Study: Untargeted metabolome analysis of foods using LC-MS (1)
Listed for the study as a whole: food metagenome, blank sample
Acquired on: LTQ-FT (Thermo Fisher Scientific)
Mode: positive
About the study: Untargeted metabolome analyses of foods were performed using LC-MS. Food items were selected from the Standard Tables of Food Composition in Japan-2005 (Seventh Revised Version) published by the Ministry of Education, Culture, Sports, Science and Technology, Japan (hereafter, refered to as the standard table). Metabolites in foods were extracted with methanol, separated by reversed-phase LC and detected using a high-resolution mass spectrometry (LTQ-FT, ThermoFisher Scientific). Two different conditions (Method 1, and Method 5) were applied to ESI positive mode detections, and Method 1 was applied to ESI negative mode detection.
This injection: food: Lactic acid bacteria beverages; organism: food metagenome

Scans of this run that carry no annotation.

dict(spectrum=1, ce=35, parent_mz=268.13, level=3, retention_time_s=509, msms={212.131: 1000, 252.077: 47})

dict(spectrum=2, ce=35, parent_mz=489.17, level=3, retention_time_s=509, msms={285.252: 25, 365.893: 91, 381.159: 136, 385.355: 65, 435.226: 384, 439.452: 101, 449.479: 30, 452.645: 37, 455.532: 71, 458.988: 179, 461.269: 685, 465.126: 422, 471.118: 801, 477.260: 1000})

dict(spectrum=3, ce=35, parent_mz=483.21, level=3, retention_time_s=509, msms={380.853: 24, 383.965: 31, 429.128: 222, 432.883: 24, 435.143: 60, 441.098: 40, 443.262: 33, 445.415: 42, 447.175: 43, 455.293: 62, 461.198: 84, 465.450: 145, 471.024: 1000, 471.777: 32})

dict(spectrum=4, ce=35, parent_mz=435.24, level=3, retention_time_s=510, msms={311.858: 208, 323.553: 28, 332.358: 70, 371.405: 26, 380.358: 128, 381.057: 229, 389.199: 36, 392.904: 114, 393.820: 27, 395.257: 81, 405.092: 42, 407.175: 171, 411.052: 144, 411.890: 53, 417.193: 641, 423.210: 1000, 424.060: 28, 428.845: 24})

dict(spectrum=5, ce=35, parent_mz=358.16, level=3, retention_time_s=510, msms={284.035: 24, 306.201: 36, 313.394: 93, 318.876: 71, 322.098: 136, 323.574: 33, 325.479: 29, 332.782: 74, 335.594: 78, 337.128: 534, 338.172: 32, 340.061: 83, 341.832: 483, 344.651: 560, 349.084: 1000, 349.785: 252})

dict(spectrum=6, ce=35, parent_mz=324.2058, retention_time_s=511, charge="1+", msms={212.148: 28, 268.226: 1000})

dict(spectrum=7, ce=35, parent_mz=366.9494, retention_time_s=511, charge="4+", msms={326.525: 29, 346.130: 61, 353.534: 191, 358.058: 374, 381.151: 31, 423.076: 80, 429.142: 360, 435.148: 1000})

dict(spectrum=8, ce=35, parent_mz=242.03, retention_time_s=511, msms={196.076: 97, 200.995: 1000, 212.253: 56, 214.214: 75, 224.273: 44, 236.080: 88})

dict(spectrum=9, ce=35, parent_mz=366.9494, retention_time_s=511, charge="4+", msms={325.115: 23, 326.552: 23, 341.592: 28, 346.145: 41, 349.259: 50, 353.656: 185, 358.105: 321, 381.279: 42, 417.166: 39, 423.170: 31, 429.056: 298, 435.141: 1000, 435.834: 40})

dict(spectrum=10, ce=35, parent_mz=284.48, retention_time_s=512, msms={180.021: 32, 183.231: 48, 195.806: 26, 207.050: 67, 221.264: 31, 228.052: 39, 235.136: 169, 241.058: 22, 244.144: 1000, 244.788: 263, 249.060: 27, 253.212: 87, 263.901: 20, 266.257: 76, 269.278: 177, 273.141: 45})

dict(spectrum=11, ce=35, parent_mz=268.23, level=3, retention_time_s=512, msms={212.058: 1000, 252.198: 75})

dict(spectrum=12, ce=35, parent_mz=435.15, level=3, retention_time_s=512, msms={272.476: 35, 303.299: 29, 311.805: 163, 332.253: 67, 375.052: 117, 380.411: 156, 381.105: 334, 391.379: 33, 393.063: 173, 394.214: 59, 397.099: 62, 398.199: 75, 406.973: 257, 411.055: 26, 417.144: 271, 418.030: 53, 423.162: 1000, 430.189: 39})

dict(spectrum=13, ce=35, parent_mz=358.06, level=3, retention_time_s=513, msms={236.728: 23, 311.751: 310, 323.530: 259, 332.637: 128, 336.940: 106, 340.106: 281, 341.614: 159, 344.647: 689, 345.952: 453, 346.597: 143, 349.146: 1000})

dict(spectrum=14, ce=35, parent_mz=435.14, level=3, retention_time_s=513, msms={311.932: 329, 323.336: 30, 332.196: 40, 341.718: 40, 371.466: 47, 380.295: 128, 381.210: 246, 389.018: 107, 393.322: 158, 395.452: 63, 402.981: 40, 405.032: 46, 407.032: 170, 411.293: 82, 412.185: 31, 417.168: 464, 423.165: 1000, 429.122: 51})

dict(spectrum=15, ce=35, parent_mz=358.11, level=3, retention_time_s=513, msms={305.647: 72, 313.174: 120, 318.367: 53, 334.724: 51, 337.448: 104, 341.656: 283, 344.609: 83, 346.054: 78, 349.109: 1000, 349.826: 28})

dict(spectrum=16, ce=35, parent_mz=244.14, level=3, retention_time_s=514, msms={97.982: 31, 109.989: 58, 156.135: 51, 166.039: 76, 195.725: 56, 221.026: 120, 235.153: 1000, 236.262: 94})

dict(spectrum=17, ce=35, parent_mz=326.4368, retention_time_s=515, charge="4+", msms={270.332: 26, 286.151: 144, 289.039: 29, 291.909: 25, 296.597: 21, 298.128: 27, 302.572: 22, 305.618: 263, 308.378: 39, 311.865: 31, 313.088: 375, 317.618: 1000, 362.739: 89, 367.196: 37, 380.319: 30, 381.166: 30})

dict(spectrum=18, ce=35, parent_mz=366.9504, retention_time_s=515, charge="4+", msms={313.232: 28, 322.082: 23, 326.462: 25, 344.807: 22, 346.141: 77, 349.225: 84, 353.734: 234, 358.152: 333, 385.041: 21, 413.327: 26, 417.168: 76, 423.250: 94, 429.137: 362, 435.187: 1000})

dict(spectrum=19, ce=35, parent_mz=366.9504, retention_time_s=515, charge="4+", msms={326.677: 23, 342.949: 22, 346.074: 44, 349.056: 26, 353.597: 140, 358.074: 363, 380.982: 31, 417.237: 29, 423.130: 36, 429.209: 362, 435.133: 1000})

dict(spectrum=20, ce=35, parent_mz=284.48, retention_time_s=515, msms={156.058: 21, 169.139: 24, 183.066: 33, 207.172: 31, 210.164: 23, 235.169: 154, 244.248: 1000, 253.116: 43, 266.190: 51, 267.215: 58, 269.179: 214, 272.938: 79, 277.326: 23})

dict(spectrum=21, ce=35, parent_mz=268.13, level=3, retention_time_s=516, msms={212.138: 1000, 252.180: 50})

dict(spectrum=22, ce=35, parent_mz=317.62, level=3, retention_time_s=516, msms={129.796: 20, 264.555: 34, 288.740: 29, 300.359: 61, 303.027: 32, 304.290: 204, 305.560: 1000, 308.693: 572, 311.765: 71})

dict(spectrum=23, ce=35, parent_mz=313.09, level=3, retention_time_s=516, msms={147.060: 77, 183.229: 68, 223.735: 140, 232.154: 75, 251.883: 103, 253.867: 94, 264.531: 220, 265.481: 86, 271.030: 98, 284.122: 65, 291.268: 213, 294.180: 89, 296.598: 167, 297.364: 76, 298.025: 185, 303.094: 401, 304.397: 1000, 305.629: 439})

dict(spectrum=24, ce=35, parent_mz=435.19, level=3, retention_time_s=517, msms={284.253: 49, 311.751: 262, 312.356: 121, 314.367: 52, 332.323: 164, 342.541: 80, 380.385: 192, 381.124: 257, 389.270: 153, 392.898: 122, 395.283: 126, 403.983: 50, 407.288: 412, 410.890: 99, 411.840: 269, 417.259: 1000, 422.946: 438, 423.592: 908})

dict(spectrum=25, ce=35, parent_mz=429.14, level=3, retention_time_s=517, msms={303.234: 42, 311.754: 99, 312.374: 29, 380.498: 22, 393.225: 37, 397.548: 65, 403.368: 34, 407.312: 179, 411.270: 97, 417.229: 1000, 417.864: 48})

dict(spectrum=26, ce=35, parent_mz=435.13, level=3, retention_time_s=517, msms={129.879: 30, 147.139: 25, 311.812: 206, 314.490: 91, 323.487: 112, 332.346: 207, 380.316: 199, 381.084: 478, 393.061: 284, 395.264: 71, 398.254: 38, 399.099: 31, 407.204: 171, 411.431: 68, 412.164: 54, 417.141: 1000, 423.152: 844, 429.133: 77})

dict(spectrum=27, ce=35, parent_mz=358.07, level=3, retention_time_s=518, msms={211.401: 59, 284.445: 91, 305.571: 58, 311.776: 54, 317.835: 21, 325.050: 108, 329.563: 85, 332.550: 257, 335.568: 75, 337.139: 138, 340.159: 180, 341.834: 384, 343.326: 116, 344.478: 181, 349.111: 1000, 349.832: 31})

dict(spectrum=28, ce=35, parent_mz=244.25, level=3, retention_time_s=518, msms={110.117: 88, 110.792: 21, 138.267: 21, 156.053: 32, 166.061: 26, 195.635: 75, 217.205: 22, 221.177: 96, 235.214: 1000, 236.259: 159})

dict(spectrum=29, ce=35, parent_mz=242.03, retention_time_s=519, msms={140.085: 22, 200.924: 1000, 204.998: 27, 214.039: 51, 219.040: 22, 224.218: 62, 235.082: 42, 236.181: 30})

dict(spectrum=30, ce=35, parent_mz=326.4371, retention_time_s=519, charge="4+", msms={270.302: 28, 286.178: 86, 298.036: 29, 305.675: 203, 308.694: 56, 313.157: 391, 317.539: 1000, 362.609: 44, 367.122: 33, 381.148: 34})

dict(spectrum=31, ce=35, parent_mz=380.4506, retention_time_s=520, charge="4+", msms={251.381: 54, 311.681: 127, 312.295: 109, 335.500: 61, 340.108: 48, 359.910: 112, 362.827: 92, 365.144: 58, 367.205: 314, 368.527: 71, 369.639: 62, 371.663: 1000, 447.168: 845, 453.122: 994, 489.116: 168, 506.979: 73, 519.430: 82, 622.409: 46})

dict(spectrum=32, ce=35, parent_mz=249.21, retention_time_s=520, msms={101.107: 35, 110.076: 30, 114.886: 219, 116.877: 202, 145.072: 33, 164.898: 41, 172.908: 1000, 174.902: 70, 189.972: 50, 190.863: 66, 203.014: 181, 208.792: 177, 211.147: 30, 221.083: 47, 228.266: 60, 230.756: 229, 232.161: 81, 242.917: 46})

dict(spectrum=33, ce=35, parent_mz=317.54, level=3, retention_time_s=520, msms={231.273: 45, 247.848: 56, 251.252: 45, 254.159: 38, 270.721: 187, 276.602: 43, 280.744: 63, 283.895: 67, 293.004: 40, 295.381: 103, 296.747: 48, 300.326: 55, 304.287: 148, 305.484: 1000, 306.295: 44, 308.608: 418, 310.814: 42, 311.897: 274})

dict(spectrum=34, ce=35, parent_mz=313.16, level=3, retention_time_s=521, msms={146.750: 273, 172.780: 198, 206.017: 64, 251.401: 419, 264.969: 64, 266.413: 337, 280.488: 553, 284.162: 194, 291.367: 805, 301.729: 573, 303.217: 159, 304.665: 1000, 305.635: 743})

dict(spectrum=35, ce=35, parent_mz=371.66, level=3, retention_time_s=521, msms={249.178: 108, 259.822: 47, 311.865: 36, 335.491: 218, 347.060: 150, 353.545: 51, 358.057: 579, 362.657: 1000, 363.792: 74, 366.745: 155})

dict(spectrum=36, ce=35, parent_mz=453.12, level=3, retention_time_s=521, msms={276.829: 48, 399.155: 171, 425.059: 298, 425.690: 46, 435.227: 1000, 435.927: 24, 441.174: 676, 441.853: 92})

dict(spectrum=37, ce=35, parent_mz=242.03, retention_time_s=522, msms={185.828: 21, 196.175: 22, 200.922: 1000, 205.165: 23, 214.189: 38, 224.073: 60, 235.212: 30})

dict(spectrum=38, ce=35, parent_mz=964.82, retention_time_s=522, msms={275.360: 110, 931.030: 1000})

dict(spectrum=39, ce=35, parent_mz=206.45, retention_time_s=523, msms={109.918: 49, 127.052: 62, 156.087: 83, 169.098: 318, 183.016: 794, 191.179: 267, 194.796: 1000})

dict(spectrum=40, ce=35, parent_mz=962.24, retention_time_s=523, msms={932.040: 1000, 943.507: 654})

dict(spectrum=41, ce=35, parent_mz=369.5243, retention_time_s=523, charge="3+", msms={287.598: 60, 297.529: 94, 309.618: 1000, 315.596: 293, 327.118: 65, 346.003: 52, 351.801: 67, 355.796: 219, 357.504: 793, 360.181: 191, 391.989: 45, 421.220: 50, 431.046: 65, 438.930: 47, 445.890: 80, 454.838: 509, 463.903: 647, 472.947: 755})

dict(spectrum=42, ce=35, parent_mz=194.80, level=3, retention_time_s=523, msms={127.131: 112, 151.658: 482, 156.029: 44, 162.760: 32, 165.551: 1000, 166.218: 165, 179.397: 155, 189.091: 54})

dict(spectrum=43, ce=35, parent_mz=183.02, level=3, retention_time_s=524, msms={95.037: 99, 109.841: 40, 139.056: 26, 161.148: 318, 165.936: 77, 169.085: 1000, 174.068: 163})

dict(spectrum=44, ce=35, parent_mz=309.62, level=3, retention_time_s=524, msms={259.240: 70, 260.205: 312, 265.718: 490, 287.909: 218, 289.612: 101, 291.956: 151, 297.834: 1000, 299.479: 31, 303.656: 627, 304.305: 236})

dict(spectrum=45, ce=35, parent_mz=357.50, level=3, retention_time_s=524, msms={258.323: 128, 297.574: 292, 303.493: 223, 313.968: 183, 329.598: 290, 331.474: 168, 335.750: 1000, 345.708: 385})

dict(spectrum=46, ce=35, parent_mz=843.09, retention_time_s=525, msms={585.194: 693, 822.797: 1000})

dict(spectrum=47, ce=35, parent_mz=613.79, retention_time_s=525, msms={433.837: 157, 473.349: 239, 505.317: 260, 521.499: 1000, 576.741: 185, 582.094: 324, 595.509: 214, 601.225: 982})

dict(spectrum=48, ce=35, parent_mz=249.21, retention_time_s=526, msms={114.929: 292, 158.860: 44, 172.889: 1000, 174.843: 71, 192.966: 59, 202.956: 90, 220.992: 90, 223.869: 52, 229.118: 32, 230.888: 216, 236.116: 29, 240.786: 38, 242.875: 115})

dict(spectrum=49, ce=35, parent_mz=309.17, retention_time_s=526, msms={109.934: 72, 156.126: 139, 180.009: 72, 185.042: 145, 211.245: 61, 235.193: 699, 253.135: 692, 257.168: 89, 259.962: 90, 267.901: 71, 270.833: 49, 278.287: 186, 286.297: 829, 286.899: 50, 291.102: 139, 295.329: 286, 299.932: 1000, 300.734: 285})

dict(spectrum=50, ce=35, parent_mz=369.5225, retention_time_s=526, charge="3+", msms={144.793: 51, 259.866: 66, 297.429: 106, 307.563: 61, 309.631: 1000, 315.667: 326, 351.887: 85, 355.724: 197, 357.052: 87, 357.691: 360, 360.245: 110, 430.956: 237, 438.264: 134, 445.754: 212, 454.831: 368, 455.554: 80, 463.874: 547, 472.883: 638})

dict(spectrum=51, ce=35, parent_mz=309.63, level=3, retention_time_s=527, msms={91.533: 59, 231.567: 43, 249.299: 39, 260.117: 132, 261.906: 24, 266.129: 40, 281.852: 69, 287.613: 289, 291.853: 216, 297.867: 576, 303.767: 1000})

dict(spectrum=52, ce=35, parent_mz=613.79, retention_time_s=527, msms={435.550: 1000})

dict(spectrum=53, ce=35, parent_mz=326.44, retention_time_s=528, msms={270.198: 40, 286.035: 162, 298.126: 58, 311.843: 65, 313.121: 122, 317.677: 1000})

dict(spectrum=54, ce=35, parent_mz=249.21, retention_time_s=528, msms={101.109: 31, 115.007: 147, 172.939: 1000, 174.799: 169, 193.158: 31, 203.061: 161, 220.964: 52, 231.242: 72, 240.908: 99})

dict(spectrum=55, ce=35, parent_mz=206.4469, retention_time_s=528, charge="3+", msms={109.975: 84, 156.054: 111, 161.044: 73, 169.164: 550, 174.143: 155, 183.149: 875, 191.254: 198, 194.836: 1000, 195.660: 205, 200.604: 137, 228.107: 95, 235.227: 476, 236.270: 68, 240.778: 219, 253.149: 395, 278.652: 73, 322.281: 192, 365.327: 127})

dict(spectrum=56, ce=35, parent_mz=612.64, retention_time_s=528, msms={354.998: 98, 429.681: 267, 434.415: 143, 473.143: 1000, 504.813: 675, 524.031: 393, 553.080: 936, 565.660: 184, 593.786: 491})

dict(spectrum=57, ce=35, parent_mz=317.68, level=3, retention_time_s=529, msms={130.102: 72, 146.950: 131, 215.902: 344, 236.685: 34, 247.869: 65, 264.951: 51, 291.394: 34, 304.542: 143, 305.689: 1000, 308.431: 277, 311.695: 82})

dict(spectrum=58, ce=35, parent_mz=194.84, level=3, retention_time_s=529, msms={109.898: 37, 127.089: 103, 150.153: 20, 151.572: 701, 156.051: 78, 165.537: 1000, 174.144: 22, 179.426: 258, 187.141: 24, 188.614: 219})

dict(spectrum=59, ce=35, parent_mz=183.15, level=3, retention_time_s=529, msms={109.904: 91, 155.894: 50, 161.051: 288, 169.027: 1000, 169.732: 335, 174.282: 286})

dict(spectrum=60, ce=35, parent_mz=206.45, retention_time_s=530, msms={110.041: 81, 127.071: 76, 155.969: 106, 169.120: 354, 174.096: 88, 183.170: 822, 191.176: 197, 194.838: 1000})

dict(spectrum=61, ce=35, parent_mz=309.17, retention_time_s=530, msms={109.901: 232, 156.016: 266, 207.192: 105, 228.209: 88, 235.201: 628, 241.291: 86, 253.210: 957, 254.257: 97, 286.207: 737, 286.890: 234, 287.729: 78, 290.974: 305, 291.737: 297, 295.035: 98, 296.021: 160, 300.134: 1000, 300.815: 357, 303.681: 257})

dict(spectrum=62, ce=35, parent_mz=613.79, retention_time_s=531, msms={323.844: 369, 506.268: 668, 518.233: 124, 523.091: 155, 535.942: 370, 540.627: 714, 541.442: 112, 564.992: 427, 577.026: 364, 580.503: 561, 594.353: 789, 596.389: 350, 601.496: 1000, 602.162: 641})

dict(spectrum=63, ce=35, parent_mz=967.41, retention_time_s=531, msms={868.790: 1000})

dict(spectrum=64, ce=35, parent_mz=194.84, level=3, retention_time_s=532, msms={109.992: 20, 127.055: 22, 151.574: 218, 156.032: 60, 165.574: 1000, 179.393: 68, 188.838: 98})

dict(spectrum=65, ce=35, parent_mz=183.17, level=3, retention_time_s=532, msms={110.291: 28, 139.208: 29, 152.845: 25, 161.083: 310, 169.198: 1000, 174.115: 172})

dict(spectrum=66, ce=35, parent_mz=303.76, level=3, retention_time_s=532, msms={102.005: 21, 190.688: 54, 196.817: 61, 210.121: 27, 229.749: 25, 245.785: 168, 255.485: 48, 259.238: 118, 260.042: 76, 260.973: 31, 274.783: 23, 282.134: 580, 286.025: 112, 287.654: 653, 288.730: 150, 292.089: 1000, 297.927: 581})

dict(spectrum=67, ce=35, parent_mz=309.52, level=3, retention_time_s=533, msms={148.021: 44, 251.791: 30, 253.308: 53, 259.933: 97, 265.536: 167, 281.962: 42, 283.516: 176, 285.875: 110, 287.634: 419, 291.977: 138, 297.999: 1000, 299.863: 41, 300.750: 36, 303.860: 672, 305.549: 40})

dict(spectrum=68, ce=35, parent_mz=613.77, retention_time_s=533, msms={378.849: 67, 450.506: 325, 470.107: 60, 499.900: 76, 518.587: 122, 529.375: 574, 531.687: 342, 533.175: 137, 539.424: 222, 541.036: 840, 542.014: 666, 568.116: 120, 595.911: 104, 596.587: 149, 601.427: 1000})

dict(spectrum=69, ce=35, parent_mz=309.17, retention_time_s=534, msms={109.976: 204, 155.919: 110, 211.173: 81, 235.131: 511, 236.266: 84, 240.758: 213, 251.139: 65, 253.134: 1000, 254.105: 137, 272.247: 60, 280.321: 158, 281.940: 66, 288.751: 73, 292.314: 158, 296.756: 129, 297.737: 204, 302.313: 112, 303.345: 80})

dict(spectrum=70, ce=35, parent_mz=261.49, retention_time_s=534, msms={250.731: 43, 255.902: 1000})

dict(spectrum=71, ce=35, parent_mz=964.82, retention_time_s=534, msms={462.389: 363, 507.484: 399, 785.768: 402, 822.802: 256, 895.242: 1000, 946.689: 258})

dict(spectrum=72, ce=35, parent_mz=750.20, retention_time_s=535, msms={320.690: 500, 569.427: 588, 678.602: 464, 732.789: 1000})

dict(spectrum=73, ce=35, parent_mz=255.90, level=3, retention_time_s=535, msms={83.874: 59, 129.064: 42, 147.976: 45, 166.171: 23, 185.209: 37, 190.071: 42, 231.660: 28, 234.566: 50, 240.401: 214, 243.880: 218, 245.645: 192, 249.173: 253, 250.184: 1000})

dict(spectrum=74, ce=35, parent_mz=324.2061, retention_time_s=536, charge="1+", msms={212.156: 37, 268.159: 1000})
